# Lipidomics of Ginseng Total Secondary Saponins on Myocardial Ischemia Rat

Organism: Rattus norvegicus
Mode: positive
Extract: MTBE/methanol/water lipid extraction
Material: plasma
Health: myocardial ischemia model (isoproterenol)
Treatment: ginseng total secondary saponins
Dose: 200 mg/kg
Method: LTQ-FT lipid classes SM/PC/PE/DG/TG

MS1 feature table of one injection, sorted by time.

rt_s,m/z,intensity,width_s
1033,920.771,1.7e4,26
1035,873.774,1.7e4,28
1035,1008.896,1.5e4,13
1035,680.479,1.2e4,23
1038,803.543,1.8e4,15
1038,782.568,1.3e4,19
1038,787.605,1.3e4,5
1041,459.322,1.2e4,6
1042,876.839,1.6e4,8
1045,921.773,9.5e3,8
1047,811.604,1.3e4,12
1049,566.382,1.7e4,43
1056,459.322,1.2e4,9
1059,782.571,1.0e4,4
1060,810.536,9.9e3,6
1062,924.801,8.6e3,6
1063,811.603,1.5e4,12
1064,759.573,1.5e4,14
1065,441.188,1.3e4,17
1065,413.266,1.3e4,10
1077,804.546,1.4e4,7
1077,404.236,9.3e3,12
1078,921.773,1.1e4,11
1078,759.572,1.6e4,17
1078,703.500,1.2e4,5
1079,898.786,1.2e4,6
1080,984.894,1.7e4,13
1085,815.491,1.2e4,13
1087,413.266,1.4e4,9
1087,922.787,1.1e4,7
1101,566.382,1.5e4,12
1105,815.490,1.4e4,21
1106,588.410,1.6e4,19
1106,803.543,1.6e4,25
1110,680.479,9.8e3,9
1111,922.788,1.2e4,6
1111,798.587,1.0e4,13
1113,442.389,1.6e4,28
1113,441.189,1.5e4,7
1113,920.770,1.5e4,6
